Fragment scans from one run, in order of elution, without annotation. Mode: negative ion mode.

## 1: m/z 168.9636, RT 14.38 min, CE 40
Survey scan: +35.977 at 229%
strong (>30%): 154.9478 168.9635
medium (5-30%): 138.9528
weak (<5%): 89.7524 97.4175 123.3415

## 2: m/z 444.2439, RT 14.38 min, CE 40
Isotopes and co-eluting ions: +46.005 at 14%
strong (>30%): 444.2442
medium (5-30%): 50.9863 51.0082 54.9864 64.8850 105.9084 116.9286 302.2913

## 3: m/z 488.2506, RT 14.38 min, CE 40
strong (>30%): 130.0176 131.0141 302.2924 444.2471 488.2507
medium (5-30%): 58.0812 356.2309 357.2277

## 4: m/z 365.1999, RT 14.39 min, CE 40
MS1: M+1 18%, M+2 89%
strong (>30%): 120.9773
medium (5-30%): 57.9889 117.9690 138.9883 302.2961 365.2027

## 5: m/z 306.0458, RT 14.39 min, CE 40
strong (>30%): 131.0140 174.0248 175.0211 288.0339 302.2662 302.3034 306.0444
medium (5-30%): 203.9932 274.7338

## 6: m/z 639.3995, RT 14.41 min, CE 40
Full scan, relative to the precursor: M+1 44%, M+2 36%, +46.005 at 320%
strong (>30%): 363.1504 395.1759
medium (5-30%): 78.9591 201.0382 214.0471 240.7916 245.9778 639.3935

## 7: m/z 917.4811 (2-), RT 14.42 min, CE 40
strong (>30%): 917.4828
medium (5-30%): 126.0562 290.0891 302.2808 1544.8654 1545.8654
weak (<5%): 138.0563 142.0517 148.3230 154.0513 168.0656 203.3001 304.5554 581.1838 888.6566 1009.7693 1019.9567 1253.7771

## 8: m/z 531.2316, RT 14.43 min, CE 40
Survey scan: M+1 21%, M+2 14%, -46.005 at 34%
strong (>30%): 86.9406 105.9203 138.0374 190.8536 302.2953 358.9850 504.8131

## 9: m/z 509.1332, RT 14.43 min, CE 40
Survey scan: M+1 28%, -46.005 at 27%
strong (>30%): 116.9287
medium (5-30%): 52.2897 79.8168 93.8101 101.1406 114.1750 160.5940 373.9108

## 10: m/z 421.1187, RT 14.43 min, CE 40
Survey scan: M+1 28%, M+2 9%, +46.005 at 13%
strong (>30%): 421.1189
medium (5-30%): 99.9264 177.9035 183.0131 233.9116 234.9204 236.8622 237.8707 251.9220 261.9438 339.2003 406.0956
weak (<5%): 58.9561 75.0725 101.1409 115.9207 178.9129 235.8918 235.9294 236.8995 237.9073 238.8775 246.9199 253.8668 275.9604 396.1158 403.1100

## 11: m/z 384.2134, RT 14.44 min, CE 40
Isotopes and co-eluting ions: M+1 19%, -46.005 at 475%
strong (>30%): 59.0141
medium (5-30%): 60.0173 61.0183 302.2906 324.1915
weak (<5%): 71.0305 149.1228

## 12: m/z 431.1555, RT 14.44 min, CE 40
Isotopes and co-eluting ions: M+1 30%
strong (>30%): 116.9289 142.9254 160.9362 431.1564
medium (5-30%): 51.9332 59.0140 118.8878 140.9529 245.1840 253.2185 302.2850 343.1418 387.1481

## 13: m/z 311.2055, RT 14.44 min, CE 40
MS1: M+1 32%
strong (>30%): 277.2183 311.2058
medium (5-30%): 123.1227 222.1458

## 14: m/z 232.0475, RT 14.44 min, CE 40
strong (>30%): 143.9254 232.0475
medium (5-30%): 59.0141 99.9263 134.1429 142.9251

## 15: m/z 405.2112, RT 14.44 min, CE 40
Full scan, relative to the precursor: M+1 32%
strong (>30%): 302.2788 391.1994 405.2139
medium (5-30%): 159.0433 302.3150 381.3564 393.9004

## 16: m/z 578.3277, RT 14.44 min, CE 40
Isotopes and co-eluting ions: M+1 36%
strong (>30%): 78.9591 143.0468 279.2328 336.3706 505.1712 578.3199
medium (5-30%): 77.0448 106.0381 129.9080 420.7017

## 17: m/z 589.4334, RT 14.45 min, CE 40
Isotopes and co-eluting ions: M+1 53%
strong (>30%): 253.2179 302.3001
medium (5-30%): 99.9917 147.8095 222.2805 293.7467

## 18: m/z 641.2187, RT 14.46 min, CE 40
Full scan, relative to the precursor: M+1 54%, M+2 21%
strong (>30%): 78.9593 196.0384 302.3068
medium (5-30%): 214.0506 215.1104 272.0751 302.2707 332.7130 395.1798 437.5107 452.8810 542.5218

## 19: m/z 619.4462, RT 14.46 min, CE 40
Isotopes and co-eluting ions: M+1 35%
strong (>30%): 71.0036 78.9592 105.0125 162.1564 302.2664 302.3057 359.2523 443.9252 499.8441

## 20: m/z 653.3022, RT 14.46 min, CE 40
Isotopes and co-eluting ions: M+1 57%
strong (>30%): 78.9594 154.9478 399.1685 653.3053
medium (5-30%): 82.9604 101.1406 381.1599

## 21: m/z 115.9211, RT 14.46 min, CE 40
strong (>30%): 99.9261 115.9210
weak (<5%): 100.9263

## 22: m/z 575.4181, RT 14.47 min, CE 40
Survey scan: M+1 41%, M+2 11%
strong (>30%): 253.2181
weak (<5%): 253.1538 254.2235

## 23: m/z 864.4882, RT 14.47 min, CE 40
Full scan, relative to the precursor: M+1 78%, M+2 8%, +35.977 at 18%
strong (>30%): 339.2006
medium (5-30%): 183.0126
weak (<5%): 78.9591 255.2337 327.2339 339.2390 340.2032 656.9103

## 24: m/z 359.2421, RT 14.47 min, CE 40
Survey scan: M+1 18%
strong (>30%): 105.0172 129.9003 253.2179 302.2862
medium (5-30%): 117.1563 309.0222

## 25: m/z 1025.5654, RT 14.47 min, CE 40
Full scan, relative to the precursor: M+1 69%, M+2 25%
strong (>30%): 303.2325 500.2791 524.2788
medium (5-30%): 78.9592 115.9169 196.0376 283.2460 302.2752 327.2336 361.2394 453.7523 624.0198 641.5418

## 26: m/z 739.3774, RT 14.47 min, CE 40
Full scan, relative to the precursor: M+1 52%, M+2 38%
strong (>30%): 183.0130 339.2008
medium (5-30%): 78.9594 346.3337 596.5332

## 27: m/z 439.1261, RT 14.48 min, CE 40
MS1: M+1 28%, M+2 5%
strong (>30%): 99.9261 375.1644 439.1259
medium (5-30%): 183.0127 218.9761
weak (<5%): 115.9210 116.9290 225.0599 239.0744 253.0911 267.1066 281.1218 282.9383 283.9451 295.1392 309.1534 323.1686 339.2013 353.1799

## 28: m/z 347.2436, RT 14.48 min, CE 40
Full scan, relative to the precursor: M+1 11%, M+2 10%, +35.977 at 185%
strong (>30%): 59.0141 209.9977 234.1190 302.2773 302.3113
medium (5-30%): 169.0851 243.2223

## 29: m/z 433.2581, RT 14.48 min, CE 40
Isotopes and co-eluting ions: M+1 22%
strong (>30%): 78.9593 152.9953 302.3070 327.2328

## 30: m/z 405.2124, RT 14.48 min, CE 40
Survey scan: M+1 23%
strong (>30%): 302.2896 391.1971 405.2127
medium (5-30%): 56.0192 78.0632 115.9213 197.1276 323.1947 375.8495

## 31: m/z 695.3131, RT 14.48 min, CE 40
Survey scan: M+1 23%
strong (>30%): 59.0140 302.3038 695.3086
medium (5-30%): 78.9593 85.1149 255.2323 364.9586 396.6988 663.3351

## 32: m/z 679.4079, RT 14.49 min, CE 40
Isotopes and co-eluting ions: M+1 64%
strong (>30%): 78.9592 302.2789 339.1992 580.2164
medium (5-30%): 130.9311 155.1824 183.0129 332.3624 417.5091 481.2327 553.0052 566.2130

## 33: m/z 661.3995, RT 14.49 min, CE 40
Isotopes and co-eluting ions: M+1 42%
strong (>30%): 82.4707 87.3116 109.4667 173.3424 285.4427 302.2932

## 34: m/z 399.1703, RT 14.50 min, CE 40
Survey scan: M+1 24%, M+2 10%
strong (>30%): 154.9478
medium (5-30%): 172.9583 399.1705
weak (<5%): 154.9165 363.1510 365.1300 381.1606 383.1400

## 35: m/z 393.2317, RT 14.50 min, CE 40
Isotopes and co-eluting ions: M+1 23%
strong (>30%): 149.0092 303.1810 361.2052 379.2159 393.2347
medium (5-30%): 133.9366 167.0196 183.0126 252.7970 302.2794 319.1767 339.2016 387.7497

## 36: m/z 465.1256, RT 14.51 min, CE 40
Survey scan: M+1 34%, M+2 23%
strong (>30%): 116.9287 421.1202 465.1257
medium (5-30%): 59.0140 142.9246 251.9231 272.8756 284.1489 302.2744 302.3056 343.1409

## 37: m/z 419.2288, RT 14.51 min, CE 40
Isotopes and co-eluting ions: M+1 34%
strong (>30%): 302.2970 405.2121 419.2296
medium (5-30%): 95.9954 113.0184 175.0209 175.1060 204.8974

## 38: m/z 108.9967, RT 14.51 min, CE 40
strong (>30%): 76.9703 108.9965
medium (5-30%): 60.9754 90.9860 94.9809
weak (<5%): 82.9981 87.9004

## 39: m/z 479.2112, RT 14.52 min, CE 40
strong (>30%): 116.9291 302.2997 479.2108
medium (5-30%): 69.0357 76.0502 78.9592 101.1404 103.0955 113.9271 159.9625 234.9879 251.9237 421.1186 435.1317

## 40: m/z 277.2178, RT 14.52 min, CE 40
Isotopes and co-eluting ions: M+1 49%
strong (>30%): 277.2180
medium (5-30%): 107.9900 131.0146 132.0133
weak (<5%): 54.9325

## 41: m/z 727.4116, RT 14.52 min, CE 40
strong (>30%): 154.9478 399.1706
medium (5-30%): 59.0144 67.0799 70.9416 78.9595 80.9642 149.1287 159.8737 172.9595 209.2005 302.2896 327.2336 346.1347 381.1646 426.1562 506.9433

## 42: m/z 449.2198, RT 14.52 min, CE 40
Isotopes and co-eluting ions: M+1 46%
strong (>30%): 449.2188
medium (5-30%): 60.8004 77.8708 115.6688 256.0390

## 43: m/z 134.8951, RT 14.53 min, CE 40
strong (>30%): 134.8951
medium (5-30%): 99.9258
weak (<5%): 117.9189 120.9774

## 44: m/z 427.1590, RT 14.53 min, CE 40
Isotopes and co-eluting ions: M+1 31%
strong (>30%): 99.9262 115.9211 116.9290
medium (5-30%): 100.9340 168.9634 182.9791 395.1743 423.1254 427.1550
weak (<5%): 114.9493 115.9420 132.9234 138.9532 142.9440 144.0398 154.9476 200.9900 231.7982 237.9928 239.0000 363.1470 409.1493

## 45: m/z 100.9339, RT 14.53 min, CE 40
strong (>30%): 99.9262 100.9341
medium (5-30%): 100.9264 101.0612
weak (<5%): 99.9470

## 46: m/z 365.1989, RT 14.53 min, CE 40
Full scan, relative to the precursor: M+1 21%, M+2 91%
strong (>30%): 120.9772
medium (5-30%): 74.9983 138.9883 302.2783 365.2020

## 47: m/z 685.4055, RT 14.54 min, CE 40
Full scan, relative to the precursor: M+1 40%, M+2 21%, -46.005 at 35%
strong (>30%): 363.1489 381.1606 625.3802
medium (5-30%): 57.9358 63.9292 78.9594 195.0276 292.9026 302.2948 423.1165

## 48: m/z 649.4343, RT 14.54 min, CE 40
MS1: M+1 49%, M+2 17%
strong (>30%): 283.2440 327.2337
medium (5-30%): 59.0141 229.1960
weak (<5%): 63.0722 69.0343 121.1341 177.0957 302.2813 302.3141 327.2690 361.1429

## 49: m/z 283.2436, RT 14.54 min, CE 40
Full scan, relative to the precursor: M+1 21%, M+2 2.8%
strong (>30%): 283.2418
weak (<5%): 65.0398 67.0551 93.0707 105.0709 107.0869 115.0554 117.0713 119.0863 133.1020 143.0862 177.1653 191.1810 217.1954 229.1962

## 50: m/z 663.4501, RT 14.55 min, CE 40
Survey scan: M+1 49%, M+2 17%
strong (>30%): 283.2446 327.2333
medium (5-30%): 59.0141 62.9351 93.9487 99.9797 120.8358 152.9949 183.1435 302.2750 302.3142 514.7606

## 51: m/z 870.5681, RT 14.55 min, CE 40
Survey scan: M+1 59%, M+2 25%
strong (>30%): 303.2330 327.2339 528.3113
medium (5-30%): 78.9593 224.0701 259.2433 283.2433 302.2928 552.3132
weak (<5%): 103.8972 152.9971 168.0432 208.8289 242.0824 276.9913 520.1573 529.2983 758.3652

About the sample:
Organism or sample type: Mus musculus
Acquired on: Thermo Q Exactive HF hybrid Orbitrap
Material: anterior cingulate cortex
Genotype: wild type
Strain: C57 (wild-type control for Shank3b)
Sample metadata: chromatography: Reversed phase; Thermo Hypersil GOLD aQ (100 x 2.1mm,1.9um); sample source: Anterior Cingulate Cortex; treatment: WT
Study: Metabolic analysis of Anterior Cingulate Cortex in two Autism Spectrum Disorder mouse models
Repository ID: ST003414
